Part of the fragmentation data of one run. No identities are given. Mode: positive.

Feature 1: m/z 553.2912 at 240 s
110.071 34
120.081 32
129.100 91
136.074 100
141.104 20
143.117 19
152.052 14
155.078 23
156.078 13
156.103 12
157.103 13
167.114 12
171.071 16
173.091 12
173.125 16
177.102 15
183.111 21
187.078 12
190.077 13
201.120 40
213.085 36
215.099 15
215.138 22
217.083 12
224.158 13
226.118 20
226.156 23
227.102 14
229.114 29
230.110 14
237.128 12
284.126 18
298.133 17
315.201 16
329.147 48
542.326 17

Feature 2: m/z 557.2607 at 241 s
110.070 9
119.049 8
120.080 8
129.101 38
136.074 100
137.078 16
141.102 8
147.111 8
156.099 9
166.085 13
177.103 12
183.078 7
183.111 15
183.152 8
185.055 6
185.089 8
187.106 21
199.105 7
200.137 11
201.122 58
202.124 10
211.106 7
213.083 7
215.103 11
218.149 19
226.153 15
227.098 10
229.117 21
252.131 6
315.200 23
316.210 7
326.171 9
329.146 23
330.152 9
341.191 8
386.209 6

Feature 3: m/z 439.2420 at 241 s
110.070 26
115.086 21
120.080 100
129.100 20
136.076 21
141.100 18
156.072 19
157.096 19
157.130 19
167.045 20
167.080 18
168.029 20
169.098 23
172.106 20
173.127 55
175.116 26
185.054 54
185.087 18
186.060 19
187.100 18
201.121 35
203.062 26
212.139 33
228.169 20
231.060 40
237.133 46
248.104 18
272.171 25
280.172 23
281.132 19
292.678 21
308.172 34
325.197 37
368.233 23
393.244 31
408.260 19

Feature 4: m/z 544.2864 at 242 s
102.054 12
110.070 18
120.079 35
129.101 100
136.075 25
152.055 15
155.082 16
159.075 15
175.122 13
177.102 14
183.111 23
187.106 39
187.146 21
188.152 13
199.108 15
201.120 24
215.135 26
217.081 20
218.148 17
222.125 14
226.151 30
227.106 15
229.114 19
230.148 16
245.076 24
270.107 14
273.177 12
298.137 12
312.114 12
315.202 46
316.147 12
316.202 16
346.121 14
347.229 13
396.256 14
428.282 17

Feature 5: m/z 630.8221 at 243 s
110.070 47
120.074 20
129.101 84
130.062 21
136.073 26
146.057 37
157.057 21
159.090 47
171.110 24
185.089 31
187.071 34
187.107 26
188.069 84
195.074 24
199.178 100
201.119 29
205.094 24
213.085 68
217.080 45
226.154 42
227.168 33
229.112 23
229.153 21
238.123 27
259.092 20
284.121 50
292.142 26
316.142 24
330.127 23
333.160 30
438.200 23
445.189 24
493.718 35
494.221 22
529.295 33
567.250 23

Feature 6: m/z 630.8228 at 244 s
102.053 30
110.070 51
120.080 52
129.101 100
130.063 28
142.062 28
159.089 62
167.082 22
169.096 26
175.118 27
183.147 23
185.056 26
185.088 33
186.127 27
187.108 45
188.070 79
199.178 47
201.122 39
205.094 26
213.088 71
215.101 28
217.084 38
226.156 48
227.103 26
227.175 35
235.112 29
284.127 30
310.145 24
333.167 27
344.186 23
349.157 23
401.175 22
413.160 22
438.193 22
479.728 22
493.721 25

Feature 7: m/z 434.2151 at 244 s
93.045 16
110.071 100
119.049 14
120.079 61
121.081 12
129.102 29
130.086 21
136.075 83
137.080 11
138.067 10
143.117 12
147.113 18
166.061 18
167.090 10
179.088 15
185.096 10
186.083 13
187.107 10
191.079 9
195.081 12
201.122 27
209.102 10
212.116 21
216.092 11
235.115 37
237.138 10
255.114 10
257.132 13
283.146 12
285.133 12
364.175 15
397.686 12
399.266 11
400.159 11
408.172 10
414.228 10

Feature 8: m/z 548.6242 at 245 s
120.080 31
129.102 100
136.074 56
145.059 25
159.110 17
171.075 15
173.054 88
181.057 19
183.112 15
186.122 45
187.107 47
198.089 20
201.123 36
209.100 21
215.103 25
216.095 20
218.153 19
226.153 20
229.116 23
235.117 20
235.142 34
263.136 26
270.073 21
270.106 18
284.118 18
288.082 87
289.082 20
298.133 22
299.204 18
315.204 21
321.191 17
331.174 25
349.184 39
401.166 28
448.249 21
462.269 25

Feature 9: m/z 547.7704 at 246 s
102.053 23
110.070 28
120.078 47
129.101 100
134.044 19
136.075 47
143.118 21
145.060 31
152.053 20
159.087 28
166.064 17
173.054 46
175.115 17
186.120 67
187.107 71
197.125 18
199.181 17
201.121 54
209.102 32
213.084 17
215.099 21
217.147 17
224.161 16
226.154 49
258.142 20
263.137 20
288.081 71
299.207 17
315.203 29
349.185 31
375.187 17
435.180 18
462.268 20
472.277 19
500.234 16
538.229 22

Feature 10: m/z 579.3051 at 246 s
102.056 11
110.069 13
120.079 26
129.102 48
130.064 11
136.074 31
147.044 13
169.097 13
171.108 11
183.146 14
185.091 15
187.068 17
187.106 100
201.119 13
202.076 14
211.145 11
213.084 32
214.114 17
215.102 50
216.105 13
226.153 50
227.101 15
229.110 12
240.132 16
273.074 77
274.076 15
284.122 12
303.139 16
325.223 18
330.129 17
331.140 12
355.203 11
432.241 12
458.221 11
523.233 12
529.295 23

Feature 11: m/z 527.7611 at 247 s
110.070 28
120.079 61
129.101 100
136.068 31
136.071 37
143.117 37
155.080 35
157.060 45
159.073 22
166.058 25
173.127 22
175.072 27
182.051 21
183.113 21
183.145 22
185.165 20
186.122 21
187.106 26
197.123 22
199.072 21
199.110 21
201.122 51
203.061 22
209.101 40
215.099 24
223.155 33
235.115 39
256.131 32
286.134 27
304.161 21
322.190 28
351.207 25
379.191 28
383.231 31
391.742 24
437.214 21

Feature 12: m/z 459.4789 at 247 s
101.070 5
110.070 100
111.073 5
119.048 7
120.080 45
121.083 5
129.101 11
130.085 15
135.066 5
136.075 78
137.078 9
147.112 14
162.101 11
166.060 19
174.090 11
192.101 10
193.097 5
195.087 10
198.086 7
200.101 5
201.122 7
207.122 14
212.116 9
225.097 10
235.117 26
237.122 44
238.124 5
246.179 6
257.138 16
263.101 5
282.118 8
283.143 10
285.133 10
382.149 8
382.186 5
400.160 11

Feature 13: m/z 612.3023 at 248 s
101.070 5
110.070 31
120.079 17
129.101 8
130.085 5
136.074 23
147.111 7
162.101 4
166.059 11
192.101 9
193.096 5
195.086 4
200.103 5
207.122 11
225.097 3
235.117 34
236.120 6
237.122 100
238.125 14
246.179 6
257.138 6
265.116 24
266.120 5
283.140 4
285.132 6
344.156 4
363.699 5
382.183 5
400.160 5
474.905 3
475.575 3
481.214 4
497.214 5
513.241 4
524.261 4
589.327 10

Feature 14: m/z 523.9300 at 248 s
104.050 20
110.070 43
120.079 39
127.086 19
129.101 100
136.075 28
141.098 19
143.119 27
152.136 17
155.079 34
155.118 20
157.095 17
167.081 19
169.094 24
169.136 23
170.061 21
173.127 22
183.111 18
183.147 20
187.075 24
187.105 30
197.126 17
199.105 27
201.122 31
215.103 21
215.141 32
217.083 17
219.025 19
226.116 21
226.151 18
246.179 19
279.144 18
304.201 17
327.172 18
375.218 19
492.206 18

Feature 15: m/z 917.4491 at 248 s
110.068 14
120.080 32
129.099 22
200.139 14
201.122 13
207.120 23
227.105 13
235.116 16
237.122 95
238.123 17
246.181 33
265.116 98
266.122 26
382.182 15
395.194 13
412.187 17
436.191 15
445.277 13
497.209 17
509.232 14
589.329 35
599.283 14
663.331 27
663.837 13
664.335 14
711.859 50
712.365 63
712.862 33
713.368 19
726.376 17
785.388 26
785.894 20
794.865 14
795.350 15
796.381 16
917.452 100

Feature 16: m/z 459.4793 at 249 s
103.053 6
110.071 100
111.073 7
119.048 6
120.080 47
129.101 14
130.085 13
135.066 7
136.075 75
137.077 7
147.112 10
162.101 12
166.059 19
174.091 8
192.100 14
195.086 10
197.101 5
198.085 5
200.101 6
201.122 11
207.122 15
212.117 9
225.097 9
235.117 29
237.121 41
238.124 7
246.179 5
257.138 15
263.101 6
264.108 8
282.119 9
283.142 8
285.134 11
382.149 7
397.680 5
400.161 10

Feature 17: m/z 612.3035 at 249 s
101.071 6
110.071 34
120.079 19
129.101 14
130.084 11
136.075 28
147.112 15
166.061 16
187.108 5
192.100 8
193.098 6
195.087 6
200.102 7
201.124 5
207.123 15
219.113 5
235.118 29
236.121 6
237.122 100
238.126 18
246.179 7
257.138 9
265.117 29
266.120 5
283.144 6
285.133 12
287.132 5
344.158 6
382.149 5
382.187 6
397.679 5
400.160 6
441.195 5
467.708 5
497.213 5
589.327 15

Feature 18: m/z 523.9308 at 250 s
104.052 24
110.069 50
112.049 21
112.084 24
120.079 62
129.100 52
131.084 32
136.074 100
143.115 17
147.110 20
152.054 20
155.080 40
156.100 21
166.058 24
166.083 21
168.114 24
169.095 18
170.060 24
175.116 28
184.149 24
185.090 20
186.123 21
194.092 20
195.111 37
199.104 27
201.124 41
209.087 17
215.094 25
225.120 18
228.165 23
239.144 20
252.158 22
258.106 22
267.108 18
283.176 27
352.196 21

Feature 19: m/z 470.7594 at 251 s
103.053 8
110.069 4
120.080 100
121.083 9
129.101 14
130.086 7
136.073 3
147.111 10
155.081 5
171.111 9
181.096 10
183.147 3
185.090 6
187.107 5
199.106 7
201.122 4
207.112 10
230.147 7
233.163 23
234.165 6
235.108 4
245.129 4
248.159 23
249.157 4
261.156 5
264.131 4
282.143 11
330.177 5
331.193 3
349.208 7
350.205 3
359.191 5
410.236 3
428.249 5
446.259 25
447.264 9

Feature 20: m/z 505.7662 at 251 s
110.071 83
120.079 29
127.084 16
129.064 18
129.099 49
130.047 17
136.075 21
156.074 37
156.101 21
159.075 100
171.110 17
181.106 23
186.086 24
187.071 70
187.108 17
187.143 25
188.069 20
201.121 37
202.125 17
209.101 29
213.086 16
215.099 16
215.138 20
216.094 62
226.155 28
227.102 20
237.133 25
240.136 18
245.077 15
255.144 82
256.144 37
284.124 16
287.124 46
326.180 57
341.182 15
401.208 17

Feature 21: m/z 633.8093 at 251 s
110.070 26
120.080 100
127.084 20
129.101 64
136.075 28
143.080 20
155.084 33
156.075 13
159.090 50
169.096 16
175.117 48
185.091 13
186.116 14
187.104 18
191.083 14
195.079 14
201.120 26
213.086 14
215.099 19
217.098 15
226.151 14
229.114 21
231.095 15
235.105 17
244.159 27
256.132 13
256.170 14
261.125 18
263.102 26
269.123 15
274.120 14
290.144 20
389.213 27
517.308 37
518.310 14
633.810 17

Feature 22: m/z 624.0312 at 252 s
331.954 2
351.959 2
393.969 4
413.975 1
415.972 2
455.987 3
457.982 1
475.993 3
477.988 5
540.005 13
541.006 2
558.016 4
622.029 100
624.031 3

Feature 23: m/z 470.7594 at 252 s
103.053 9
110.070 5
120.080 100
121.083 12
129.101 15
130.085 9
147.110 12
169.095 3
171.111 12
173.127 4
181.096 17
185.091 3
187.107 5
199.107 10
201.123 7
207.112 16
213.119 3
217.134 4
230.148 8
233.163 27
234.165 4
248.159 16
261.159 4
282.142 8
296.153 3
300.153 3
313.182 5
318.168 4
330.178 5
348.188 3
349.205 12
359.190 6
410.237 4
428.249 7
446.258 25
447.265 7

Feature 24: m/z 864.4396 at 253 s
110.069 15
129.104 26
136.075 13
155.079 21
157.096 14
157.131 43
183.144 27
185.053 19
185.126 100
186.135 13
188.070 16
201.122 19
205.094 13
213.086 23
239.109 11
255.152 12
256.165 13
267.109 12
298.210 13
333.154 11
343.206 14
429.215 11
438.204 14
491.255 12
493.717 29
494.226 26
553.267 17
599.288 12
703.853 12
765.046 24
765.376 15
765.710 26
814.363 13
819.416 12
851.374 13
862.481 16

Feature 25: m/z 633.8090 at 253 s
110.069 52
120.079 95
121.081 29
126.054 36
129.062 40
129.101 100
132.079 28
136.073 65
143.082 37
155.082 32
169.133 44
170.066 27
183.145 35
186.124 38
187.106 48
195.088 29
195.110 31
213.088 38
215.138 28
216.129 29
217.084 35
217.136 29
226.156 37
229.111 35
240.137 33
243.131 28
260.087 27
284.122 40
295.342 37
325.151 31
343.156 29
353.178 27
376.154 29
407.161 27
454.224 32
497.256 28

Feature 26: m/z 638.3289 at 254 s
110.071 58
120.079 52
129.101 91
147.111 43
155.081 71
157.131 31
159.074 30
169.095 37
171.147 29
185.126 58
185.164 39
186.122 37
187.069 29
197.129 45
201.085 100
201.124 46
211.143 46
212.100 33
213.085 41
217.082 42
219.090 30
226.118 29
229.118 37
237.121 43
238.127 29
244.164 47
256.163 66
258.143 38
274.142 48
284.194 35
302.152 39
344.146 65
369.129 30
369.176 29
415.178 34
458.221 32

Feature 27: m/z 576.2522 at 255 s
110.070 34
120.080 30
127.083 23
129.100 100
147.110 27
155.079 43
157.058 19
159.071 25
159.094 21
169.097 19
171.072 25
171.112 22
183.111 29
183.146 32
185.053 32
185.090 28
185.125 27
187.106 22
201.122 33
203.064 28
211.140 27
215.101 23
226.151 35
231.063 19
231.098 21
232.062 20
240.131 22
244.093 18
256.165 43
284.124 20
284.202 19
324.114 19
344.141 31
415.186 29
441.188 21
486.217 22

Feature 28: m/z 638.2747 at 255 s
110.070 28
120.079 26
129.101 44
136.075 25
141.101 32
143.080 26
155.079 25
157.132 58
159.089 38
169.096 28
171.148 40
185.054 49
185.126 85
185.161 26
197.129 22
201.086 28
201.122 69
202.092 22
203.065 45
207.119 25
211.142 23
213.088 26
213.159 25
215.135 24
226.154 25
229.114 24
231.059 84
256.164 100
303.148 24
316.143 29
344.143 84
345.148 27
373.134 23
415.183 45
426.144 24
459.229 27

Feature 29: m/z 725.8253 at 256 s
102.053 19
110.071 21
120.079 61
129.101 39
133.060 100
136.079 21
141.065 26
155.115 24
157.136 23
159.074 25
166.086 23
171.072 18
173.055 47
185.127 28
187.068 20
190.082 55
199.104 20
201.122 27
207.110 27
219.111 24
226.082 19
226.128 19
229.113 20
235.109 51
244.095 23
245.074 23
247.110 18
261.119 65
306.144 32
341.109 18
377.175 20
408.185 26
419.230 28
495.219 29
609.309 20
657.289 24

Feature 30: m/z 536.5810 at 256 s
101.072 10
110.070 60
120.080 26
121.090 10
129.102 40
130.049 21
136.074 64
141.100 10
147.076 12
152.058 15
155.081 20
159.086 16
173.128 10
174.091 13
183.146 11
185.095 11
187.106 25
192.130 11
197.123 13
199.105 12
201.123 25
208.107 10
211.140 13
213.086 11
215.100 14
226.153 13
227.155 12
235.116 30
237.123 100
238.124 13
255.155 10
258.145 11
264.105 11
310.141 10
397.679 10
497.204 10

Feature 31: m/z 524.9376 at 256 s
110.069 95
120.079 100
129.102 64
136.077 19
141.066 16
141.102 18
143.117 23
149.106 14
159.088 20
166.084 14
167.084 15
173.092 28
177.100 17
185.055 17
185.095 15
186.126 18
187.106 27
191.106 31
201.121 28
209.101 31
213.085 27
223.151 16
226.153 23
251.144 19
286.144 20
288.130 17
309.101 17
322.186 24
343.164 15
351.220 14
357.192 15
366.178 14
437.212 22
466.238 17
480.214 16
494.238 21

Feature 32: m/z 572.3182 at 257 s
110.077 45
120.087 9
129.108 41
136.082 10
141.113 13
142.091 7
147.122 15
155.089 14
156.109 14
159.088 14
167.093 11
169.108 7
173.139 13
185.104 15
187.119 18
197.138 8
200.149 12
201.134 100
202.137 21
213.099 15
215.114 9
226.171 16
227.142 7
229.129 27
235.124 9
238.174 7
244.181 22
294.199 8
312.172 8
314.192 8
330.152 9
427.208 16
428.215 7
429.230 7
565.294 9
566.295 8

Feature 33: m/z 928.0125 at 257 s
110.077 15
120.088 14
129.108 15
173.100 11
203.078 17
217.095 14
226.131 13
245.128 35
249.169 10
328.208 12
355.182 14
357.182 11
366.163 10
380.206 14
385.208 11
408.691 13
441.123 11
441.264 12
445.207 12
492.255 11
520.280 10
550.533 10
573.339 11
590.806 10
697.645 10
707.889 68
708.385 32
708.890 22
709.395 19
748.396 10
754.423 10
774.440 15
784.466 14
806.449 11
920.017 10
928.012 100

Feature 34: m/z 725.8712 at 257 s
110.078 50
120.085 50
129.075 24
129.109 100
133.068 37
136.082 34
141.111 25
159.093 29
173.064 27
183.130 19
185.105 25
185.137 19
190.093 40
200.147 22
201.066 20
201.136 25
207.126 27
213.098 27
215.109 22
215.152 22
217.092 23
226.134 27
243.150 20
247.129 20
253.115 19
261.113 29
272.177 19
294.198 29
304.147 19
306.160 24
311.191 21
329.192 22
332.158 23
363.186 20
497.309 22
604.320 20

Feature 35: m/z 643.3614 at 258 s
102.061 23
110.077 9
114.059 19
120.087 18
129.072 8
129.110 65
130.112 11
136.083 11
155.090 8
166.094 10
169.108 9
169.143 8
171.087 14
173.102 14
181.071 9
186.136 9
199.082 14
201.134 15
212.151 11
213.100 9
215.149 9
217.093 8
219.092 20
226.167 12
227.078 23
230.162 24
243.111 15
245.091 23
247.088 10
248.097 9
261.106 8
263.153 100
264.154 23
334.197 10
357.211 8
358.140 13

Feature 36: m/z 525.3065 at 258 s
104.057 26
110.076 93
120.086 83
129.107 93
132.088 23
136.084 24
141.072 25
141.111 39
143.125 26
155.095 23
155.131 23
159.099 26
166.072 24
169.143 42
171.124 28
184.106 23
185.102 26
186.140 23
186.179 25
187.116 100
197.138 23
201.135 84
213.098 43
215.112 28
216.109 24
226.169 30
234.136 25
244.182 23
254.173 23
262.140 24
263.160 23
270.122 39
272.140 24
336.227 23
358.189 23
452.248 27

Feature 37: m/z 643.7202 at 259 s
102.065 17
104.064 11
114.066 21
120.091 11
127.098 9
129.114 65
141.076 9
141.114 8
155.097 15
171.091 11
173.108 8
187.126 10
191.098 8
199.092 12
200.161 9
201.142 10
211.163 9
212.119 9
215.161 13
217.104 9
219.100 21
226.176 8
230.171 19
243.119 22
244.189 8
245.097 27
250.142 9
263.164 100
264.168 14
292.193 8
315.232 10
329.224 9
334.208 12
358.159 11
376.156 16
376.203 10

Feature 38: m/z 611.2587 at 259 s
102.067 1
110.082 2
120.091 1
129.066 1
129.115 4
136.087 1
141.117 1
151.090 2
153.033 17
165.037 1
177.072 12
178.077 3
179.052 3
187.126 2
195.047 10
201.073 1
201.144 2
219.051 3
226.178 1
228.152 1
245.068 2
263.082 6
281.093 3
285.106 1
303.116 100
304.119 21
305.122 2
315.115 1
327.118 1
346.135 1
349.710 1
369.132 2
395.151 2
413.165 3
414.175 2
465.184 1

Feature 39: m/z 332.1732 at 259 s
110.080 5
117.104 4
120.089 5
135.061 5
159.815 4
162.051 4
170.092 4
175.081 5
189.063 7
203.082 8
204.088 8
205.093 10
217.070 4
217.142 8
230.073 6
231.079 70
232.084 10
237.793 4
241.121 4
245.100 7
245.134 28
246.133 5
246.170 4
267.132 5
268.171 4
271.152 4
273.122 4
288.176 20
289.182 11
294.151 5
314.160 100
314.203 9
315.163 33
316.140 27
317.142 5
332.174 61

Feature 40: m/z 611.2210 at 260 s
110.074 1
120.085 1
127.091 1
129.060 5
129.106 3
130.070 1
145.035 1
147.071 3
151.080 2
153.023 17
154.027 1
177.060 13
178.063 1
179.040 3
185.098 1
187.114 3
195.035 8
196.041 1
201.134 1
203.038 1
211.151 2
213.102 1
219.035 3
245.054 3
263.065 8
264.068 1
281.076 2
285.087 1
303.098 100
304.101 17
305.103 3
315.098 1
327.099 1
345.111 2
369.111 2
413.137 2

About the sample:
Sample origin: Homo sapiens
Mass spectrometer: maXis
Study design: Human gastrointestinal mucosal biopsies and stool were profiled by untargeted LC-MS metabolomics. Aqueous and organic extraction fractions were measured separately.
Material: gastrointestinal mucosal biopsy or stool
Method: aqueous extract, maXis
Dataset: Human dataset
Keywords: Human, Gastrointestinal tract
